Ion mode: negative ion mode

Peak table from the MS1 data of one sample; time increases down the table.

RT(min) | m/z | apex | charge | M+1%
3.98 | 531.037 | 2.4e1 | - | -
3.98 | 221.076 | 2.3e1 | - | -
3.98 | 923.122 | 1.7e1 | - | -
3.99 | 853.174 | 3.0e1 | - | -
4.00 | 428.004 | 1.6e1 | - | -
4.00 | 438.032 | 1.5e1 | - | -
4.00 | 121.028 | 1.1e1 | - | -
4.00 | 112.984 | 6.1e0 | - | -
4.02 | 421.164 | 2.9e1 | - | -
4.02 | 101.027 | 1.1e1 | - | -
4.02 | 113.024 | 8.8e0 | - | -
4.02 | 306.076 | 8.1e0 | - | -
4.03 | 161.045 | 2.7e1 | - | -
4.03 | 725.186 | 5.1e0 | - | -
4.04 | 605.096 | 2.5e1 | - | -
4.04 | 467.995 | 1.6e1 | - | -
4.04 | 771.220 | 5.1e0 | - | -
4.04 | 614.194 | 4.1e0 | - | -
4.05 | 651.079 | 1.6e1 | - | -
4.07 | 116.931 | 3.0e1 | - | -
4.08 | 769.198 | 1.0e1 | - | -
4.08 | 247.063 | 7.1e0 | - | -
4.08 | 447.220 | 5.1e0 | - | -
4.08 | 519.193 | 1.7e1 | - | -
4.12 | 742.231 | 1.4e1 | - | -
4.13 | 102.946 | 1.8e1 | - | -
4.14 | 162.985 | 1.3e1 | - | -
4.14 | 481.071 | 8.9e0 | - | -
4.14 | 341.102 | 7.7e0 | - | -
4.14 | 156.894 | 4.1e0 | - | -
4.14 | 145.933 | 9.1e0 | - | -
4.15 | 486.111 | 1.1e1 | - | -
4.16 | 648.167 | 2.2e1 | - | -
4.16 | 667.177 | 1.5e1 | - | -
4.16 | 648.660 | 1.5e1 | - | -
4.17 | 462.123 | 2.1e1 | - | -
4.17 | 146.936 | 1.2e1 | - | -
4.17 | 567.161 | 5.3e0 | - | -
4.18 | 183.018 | 1.5e1 | - | -
4.18 | 585.183 | 1.1e1 | - | -
4.19 | 390.126 | 2.1e1 | - | -
4.20 | 163.036 | 1.3e1 | - | -
4.20 | 133.014 | 1.0e1 | - | -
4.20 | 422.957 | 9.1e0 | - | -
4.21 | 115.926 | 8.4e0 | - | -
4.21 | 208.038 | 8.1e0 | - | -
4.22 | 552.171 | 1.9e1 | - | -
4.23 | 438.182 | 1.8e1 | - | -
4.23 | 747.250 | 1.8e1 | - | -
4.23 | 385.108 | 1.2e1 | - | -
4.24 | 1015.365 | 7.1e0 | - | -
4.24 | 641.110 | 4.1e0 | - | -
4.25 | 902.278 | 1.6e1 | - | -
4.25 | 1075.413 | 1.0e1 | - | -
4.25 | 492.090 | 7.1e0 | - | -
4.26 | 102.950 | 2.1e1 | - | -
4.26 | 193.052 | 1.4e1 | - | -
4.26 | 103.923 | 1.0e1 | - | -
4.27 | 778.267 | 1.4e1 | - | -
4.27 | 385.995 | 5.1e0 | - | -
4.28 | 693.074 | 2.8e1 | - | -
4.28 | 335.039 | 2.2e1 | - | -
4.28 | 161.048 | 1.7e1 | - | -
4.28 | 115.921 | 9.1e0 | - | -
4.29 | 161.044 | 2.1e1 | - | -
4.29 | 460.122 | 1.5e1 | - | -
4.29 | 113.025 | 1.2e1 | - | -
4.29 | 536.951 | 1.2e1 | - | -
4.29 | 118.993 | 7.1e0 | - | -
4.30 | 595.148 | 3.0e1 | - | -
4.30 | 101.022 | 1.8e1 | - | -
4.30 | 380.044 | 7.1e0 | - | -
4.30 | 431.199 | 1.1e1 | - | -
4.31 | 615.216 | 8.1e0 | - | -
4.32 | 134.987 | 1.1e1 | - | -
4.32 | 162.983 | 8.1e0 | - | -
4.33 | 871.325 | 2.5e1 | - | -
4.35 | 103.921 | 1.4e1 | - | -
4.35 | 178.980 | 9.1e0 | - | -
4.35 | 733.263 | 5.1e0 | - | -
4.35 | 725.197 | 7.1e0 | - | -
4.35 | 455.128 | 4.1e0 | - | -
4.35 | 877.291 | 4.1e0 | - | -
4.36 | 112.985 | 7.1e0 | - | -
4.36 | 999.312 | 4.1e0 | - | -
4.38 | 389.125 | 9.1e0 | - | -
4.38 | 778.259 | 7.1e0 | - | -
4.39 | 431.205 | 1.3e1 | - | -
4.39 | 146.937 | 1.1e1 | - | -
4.40 | 523.216 | 2.9e1 | - | -
4.41 | 697.209 | 2.7e1 | - | -
4.43 | 522.193 | 2.4e1 | - | -
4.43 | 741.208 | 2.1e1 | - | -
4.43 | 218.864 | 8.8e0 | - | -
4.44 | 223.063 | 2.1e1 | - | -
4.44 | 127.871 | 3.0e0 | - | -
4.45 | 173.870 | 9.1e0 | - | -
4.45 | 115.918 | 8.9e0 | - | -
4.45 | 145.930 | 8.1e0 | - | -
4.47 | 206.973 | 1.4e1 | - | -
4.47 | 420.145 | 8.1e0 | - | -
4.47 | 306.076 | 7.1e0 | - | -
4.48 | 1018.386 | 2.6e1 | - | -
4.48 | 1033.405 | 9.1e0 | - | -
4.48 | 778.269 | 7.1e0 | - | -
4.49 | 162.984 | 1.3e1 | - | -
4.50 | 190.933 | 6.1e0 | - | -
4.51 | 1025.278 | 3.0e1 | - | -
4.51 | 492.097 | 8.1e0 | - | -
4.52 | 386.156 | 2.1e1 | - | -
4.52 | 645.166 | 1.0e1 | - | -
4.52 | 615.186 | 8.0e0 | - | -
4.53 | 777.263 | 1.4e1 | - | -
4.56 | 526.108 | 1.4e1 | - | -
4.57 | 174.882 | 5.1e0 | - | -
4.57 | 512.046 | 2.0e1 | - | -
4.57 | 486.104 | 1.4e1 | - | -
4.57 | 115.921 | 1.3e1 | - | -
4.57 | 1179.432 | 1.0e1 | - | -
4.57 | 612.199 | 7.1e0 | - | -
4.58 | 183.013 | 1.4e1 | - | -
4.58 | 117.930 | 7.6e0 | - | -
4.59 | 728.032 | 9.1e0 | - | -
4.60 | 637.160 | 1.5e1 | - | -
4.60 | 657.057 | 9.1e0 | - | -
4.60 | 112.985 | 4.5e0 | - | -
4.61 | 678.094 | 2.1e1 | - | -
4.61 | 919.291 | 6.1e0 | - | -
4.62 | 855.323 | 2.3e1 | - | -
4.62 | 162.984 | 9.1e0 | - | -
4.62 | 134.985 | 9.1e0 | - | -
4.62 | 703.043 | 7.1e0 | - | -
4.62 | 100.938 | 5.1e0 | - | -
4.63 | 873.347 | 8.1e0 | - | -
4.63 | 753.236 | 2.0e1 | - | -
4.63 | 634.272 | 2.0e1 | - | -
4.63 | 128.934 | 4.1e0 | - | -
4.65 | 775.196 | 1.0e1 | - | -
4.65 | 721.246 | 6.1e0 | - | -
4.65 | 635.287 | 5.1e0 | - | -
4.66 | 618.111 | 2.6e1 | - | -
4.66 | 691.249 | 2.3e1 | - | -
4.66 | 146.938 | 1.1e1 | - | -
4.67 | 178.980 | 1.1e1 | - | -
4.67 | 563.117 | 6.4e0 | - | -
4.68 | 528.143 | 5.1e0 | - | -
4.68 | 146.942 | 9.1e0 | - | -
4.68 | 777.234 | 5.1e0 | - | -
4.69 | 102.949 | 2.0e1 | - | -
4.69 | 759.262 | 1.0e1 | - | -
4.69 | 553.255 | 5.1e0 | - | -
4.69 | 127.875 | 4.1e0 | - | -
4.70 | 419.136 | 2.2e1 | - | -
4.71 | 782.287 | 2.2e1 | - | -
4.71 | 633.264 | 1.8e1 | - | -
4.71 | 535.145 | 8.1e0 | - | -
4.71 | 767.275 | 4.1e0 | - | -
4.72 | 902.320 | 6.1e0 | - | -
4.73 | 173.872 | 1.1e1 | - | -
4.73 | 113.028 | 5.1e0 | - | -
4.74 | 161.046 | 1.2e1 | - | -
4.74 | 977.273 | 9.1e0 | - | -
4.74 | 913.313 | 6.1e0 | - | -
4.75 | 555.232 | 2.9e1 | - | -
4.75 | 873.340 | 1.3e1 | - | -
4.75 | 567.177 | 4.1e0 | - | -
4.76 | 909.257 | 2.7e1 | - | -
4.77 | 676.281 | 2.0e1 | - | -
4.79 | 973.340 | 5.1e0 | - | -
4.79 | 134.987 | 1.1e1 | - | -
4.79 | 218.869 | 7.1e0 | - | -
4.80 | 112.984 | 7.1e0 | - | -
4.81 | 753.244 | 2.4e1 | - | -
4.81 | 390.131 | 1.0e1 | - | -
4.81 | 117.929 | 7.9e0 | - | -
4.81 | 972.275 | 4.1e0 | - | -
4.82 | 225.112 | 3.0e1 | - | -
4.82 | 585.195 | 2.3e1 | - | -
4.83 | 118.992 | 7.1e0 | - | -
4.87 | 193.051 | 2.7e1 | - | -
4.88 | 155.109 | 2.7e1 | - | -
4.88 | 505.147 | 1.7e1 | - | -
4.88 | 199.100 | 1.6e1 | - | -
4.89 | 769.046 | 2.4e1 | - | -
4.89 | 848.984 | 2.3e1 | - | -
4.89 | 802.993 | 1.1e1 | - | -
4.90 | 351.021 | 3.1e1 | - | -
4.90 | 207.025 | 3.1e1 | - | -
4.90 | 1070.134 | 2.6e1 | - | -
4.90 | 1072.153 | 2.3e1 | - | -
4.90 | 859.003 | 1.6e1 | - | -
4.90 | 834.018 | 1.5e1 | - | -
4.90 | 379.036 | 1.3e1 | - | -
4.90 | 121.029 | 1.0e1 | - | -
4.90 | 100.932 | 8.1e0 | - | -
4.90 | 1071.128 | 3.2e1 | - | -
4.90 | 1126.076 | 3.1e1 | - | -
4.90 | 650.189 | 1.7e1 | - | -
4.90 | 1096.102 | 1.2e1 | - | -
4.91 | 166.060 | 3.1e1 | - | -
4.91 | 394.010 | 1.6e1 | - | -
4.92 | 178.064 | 2.6e1 | - | -
4.92 | 115.921 | 1.7e1 | - | -
4.92 | 600.922 | 1.3e1 | - | -
4.92 | 744.085 | 1.1e1 | - | -
4.92 | 746.061 | 8.7e0 | - | -
4.92 | 206.089 | 8.4e0 | - | -
4.93 | 356.112 | 1.4e1 | - | -
4.94 | 753.226 | 2.4e1 | - | -
4.94 | 619.050 | 9.1e0 | - | -
4.96 | 145.938 | 4.1e0 | - | -
4.97 | 803.007 | 2.0e1 | - | -
4.97 | 349.011 | 1.9e1 | - | -
4.97 | 135.042 | 1.5e1 | - | -
4.97 | 591.176 | 6.1e0 | - | -
4.98 | 143.953 | 2.4e1 | - | -
4.98 | 1125.070 | 1.4e1 | - | -
4.99 | 420.984 | 3.0e1 | - | -
4.99 | 705.124 | 2.4e1 | - | -
4.99 | 317.067 | 6.3e0 | - | -
5.00 | 100.929 | 7.0e0 | - | -
5.00 | 601.244 | 4.5e0 | - | -
5.01 | 633.207 | 2.2e1 | - | -
5.01 | 178.976 | 9.8e0 | - | -
5.01 | 700.129 | 7.1e0 | - | -
5.02 | 183.016 | 1.4e1 | - | -
5.04 | 753.217 | 2.2e1 | - | -
5.05 | 183.010 | 1.5e1 | - | -
5.06 | 754.252 | 1.2e1 | - | -
5.06 | 173.871 | 1.0e1 | - | -
5.06 | 218.876 | 6.1e0 | - | -
5.07 | 717.244 | 9.1e0 | - | -
5.08 | 955.349 | 1.2e1 | - | -
5.09 | 134.986 | 1.0e1 | - | -
5.10 | 162.986 | 1.2e1 | - | -
5.10 | 119.052 | 1.1e1 | - | -
5.10 | 100.936 | 1.1e1 | - | -
5.10 | 160.895 | 4.1e0 | - | -
5.11 | 207.032 | 2.7e1 | - | -
5.11 | 183.017 | 1.7e1 | - | -
5.11 | 645.239 | 4.1e0 | - | -
5.12 | 115.921 | 1.4e1 | - | -
5.13 | 178.981 | 9.1e0 | - | -
5.14 | 656.107 | 2.9e1 | - | -
5.14 | 427.194 | 2.7e1 | - | -
5.14 | 153.090 | 5.6e0 | - | -
5.14 | 599.132 | 5.1e0 | - | -
5.15 | 657.112 | 2.3e1 | - | -
5.15 | 301.120 | 1.7e1 | - | -
5.16 | 257.128 | 2.3e1 | - | -
5.17 | 174.872 | 7.1e0 | - | -
5.17 | 125.871 | 6.7e0 | - | -
5.18 | 146.939 | 1.5e1 | - | -
5.18 | 101.026 | 5.1e0 | - | -
5.19 | 117.928 | 1.5e1 | - | -
5.19 | 855.324 | 6.1e0 | - | -
5.20 | 445.123 | 5.1e0 | - | -
5.21 | 162.983 | 1.1e1 | - | -
5.21 | 429.168 | 5.1e0 | - | -
5.22 | 517.124 | 6.1e0 | - | -
5.23 | 100.928 | 8.1e0 | - | -
5.23 | 979.328 | 2.1e1 | - | -
5.23 | 980.346 | 1.8e1 | - | -
5.24 | 103.916 | 1.2e1 | - | -
5.25 | 724.171 | 5.1e0 | - | -
5.27 | 115.922 | 1.5e1 | - | -
5.27 | 554.083 | 1.3e1 | - | -
5.27 | 134.985 | 1.2e1 | - | -
5.28 | 753.220 | 1.8e1 | - | -
5.28 | 414.089 | 1.2e1 | - | -
5.28 | 173.873 | 9.1e0 | - | -
5.28 | 717.277 | 6.8e0 | - | -
5.29 | 465.082 | 3.2e1 | - | -
5.29 | 102.947 | 1.8e1 | - | -
5.29 | 101.943 | 4.8e0 | - | -
5.31 | 100.931 | 8.1e0 | - | -
5.32 | 223.063 | 2.3e1 | - | -
5.32 | 162.985 | 1.1e1 | - | -
5.34 | 760.251 | 1.3e1 | - | -
5.34 | 145.928 | 1.2e1 | - | -
5.34 | 535.300 | 7.7e0 | - | -
5.34 | 1053.372 | 4.1e0 | - | -
5.35 | 440.160 | 1.9e1 | - | -
5.37 | 469.170 | 2.8e1 | - | -
5.37 | 675.248 | 1.9e1 | - | -
5.37 | 133.013 | 8.5e0 | - | -
5.37 | 172.872 | 5.1e0 | - | -
5.37 | 114.930 | 4.1e0 | - | -
5.37 | 578.158 | 4.1e0 | - | -
5.38 | 125.875 | 1.1e1 | - | -
5.38 | 164.048 | 4.1e0 | - | -
5.39 | 799.204 | 9.4e0 | - | -
5.39 | 909.336 | 7.1e0 | - | -
5.39 | 851.319 | 6.1e0 | - | -
5.39 | 151.921 | 4.1e0 | - | -
5.39 | 635.221 | 3.0e0 | - | -
5.40 | 179.108 | 3.0e1 | - | -
5.40 | 206.977 | 1.5e1 | - | -
5.40 | 839.308 | 1.5e1 | - | -
5.40 | 183.014 | 1.4e1 | - | -
5.40 | 262.857 | 1.0e1 | - | -
5.40 | 427.175 | 8.9e0 | - | -
5.40 | 705.235 | 7.7e0 | - | -
5.40 | 923.289 | 6.1e0 | - | -
5.40 | 179.105 | 2.7e1 | - | -
5.40 | 102.949 | 1.9e1 | - | -
5.40 | 647.264 | 5.1e0 | - | -
5.41 | 115.921 | 1.6e1 | - | -
5.41 | 615.211 | 6.3e0 | - | -
5.42 | 178.979 | 1.1e1 | - | -
5.42 | 117.929 | 1.0e1 | - | -
5.42 | 176.845 | 1.0e1 | - | -
5.42 | 577.164 | 8.1e0 | - | -
5.42 | 455.088 | 6.1e0 | - | -
5.43 | 100.930 | 1.2e1 | - | -
5.44 | 737.094 | 2.1e1 | - | -
5.44 | 708.113 | 1.1e1 | - | -
5.44 | 573.147 | 1.0e1 | - | -
5.44 | 174.878 | 7.1e0 | - | -
5.45 | 681.354 | 2.5e1 | - | -
5.45 | 613.145 | 1.1e1 | - | -
5.45 | 103.915 | 9.1e0 | - | -
5.48 | 173.869 | 9.1e0 | - | -
5.48 | 101.941 | 7.1e0 | - | -
5.49 | 190.926 | 6.1e0 | - | -
5.50 | 134.988 | 1.1e1 | - | -
5.50 | 122.896 | 3.0e0 | - | -
5.51 | 117.928 | 1.2e1 | - | -
5.51 | 851.287 | 5.1e0 | - | -
5.52 | 162.982 | 1.5e1 | - | -
5.53 | 543.178 | 1.1e1 | - | -
5.54 | 838.339 | 5.1e0 | - | -
5.56 | 183.018 | 1.4e1 | - | -
5.56 | 122.896 | 3.0e0 | - | -
5.56 | 758.246 | 2.2e1 | - | -
5.56 | 146.939 | 1.5e1 | - | -
5.56 | 118.994 | 6.5e0 | - | -
5.56 | 133.018 | 6.1e0 | - | -
5.57 | 172.873 | 1.0e1 | - | -
5.58 | 577.168 | 1.2e1 | - | -
5.59 | 758.229 | 1.8e1 | - | -
5.59 | 112.988 | 7.1e0 | - | -
5.60 | 134.992 | 8.2e0 | - | -
5.61 | 631.270 | 5.1e0 | - | -
5.62 | 136.904 | 9.0e0 | - | -
5.62 | 825.290 | 7.1e0 | - | -
5.62 | 751.297 | 5.1e0 | - | -
5.62 | 103.923 | 1.3e1 | - | -
5.62 | 100.933 | 9.6e0 | - | -
5.62 | 112.983 | 8.1e0 | - | -
5.63 | 118.992 | 9.1e0 | - | -
5.65 | 134.899 | 5.1e0 | - | -
5.67 | 524.339 | 6.1e0 | - | -
5.67 | 677.130 | 1.7e1 | - | -
5.67 | 723.387 | 9.1e0 | - | -
5.67 | 217.871 | 6.1e0 | - | -
5.68 | 145.933 | 9.1e0 | - | -
5.69 | 117.930 | 1.0e1 | - | -
5.71 | 162.982 | 1.3e1 | - | -
5.72 | 115.919 | 1.9e1 | - | -
5.72 | 641.091 | 6.1e0 | - | -
5.72 | 492.100 | 3.1e1 | - | -
5.72 | 521.329 | 1.6e1 | - | -
5.72 | 640.062 | 1.4e1 | - | -
5.72 | 173.872 | 8.6e0 | - | -
5.72 | 122.893 | 5.1e0 | - | -
5.73 | 178.981 | 1.1e1 | - | -
5.74 | 587.164 | 2.2e1 | - | -
5.74 | 102.951 | 2.2e1 | - | -
5.74 | 577.148 | 1.5e1 | - | -
5.74 | 716.023 | 7.1e0 | - | -
5.74 | 123.903 | 5.4e0 | - | -
5.75 | 693.096 | 1.8e1 | - | -
5.75 | 738.097 | 1.4e1 | - | -
5.75 | 727.077 | 5.1e0 | - | -
5.76 | 587.153 | 2.7e1 | - | -
5.76 | 205.051 | 6.1e0 | - | -
5.77 | 779.292 | 1.0e1 | - | -
5.77 | 742.064 | 4.1e0 | - | -
5.78 | 103.923 | 1.1e1 | - | -
5.78 | 134.897 | 7.1e0 | - | -
5.78 | 127.872 | 6.1e0 | - | -
5.79 | 114.935 | 8.1e0 | - | -
5.79 | 125.871 | 8.1e0 | - | -
5.80 | 172.873 | 9.1e0 | - | -
5.81 | 749.383 | 3.0e0 | - | -
5.82 | 146.938 | 1.7e1 | - | -
5.84 | 123.904 | 5.1e0 | - | -
5.84 | 523.349 | 1.1e1 | - | -
5.84 | 577.171 | 8.1e0 | - | -
5.86 | 179.104 | 1.5e1 | - | -
5.87 | 134.986 | 1.0e1 | - | -
5.88 | 135.114 | 5.1e0 | - | -
5.88 | 217.868 | 4.1e0 | - | -
5.89 | 971.321 | 3.0e0 | - | -
5.90 | 102.947 | 2.2e1 | - | -
5.90 | 101.939 | 7.1e0 | - | -
5.91 | 103.926 | 9.0e0 | - | -
5.93 | 543.171 | 1.0e1 | - | -
5.93 | 621.344 | 6.1e0 | - | -
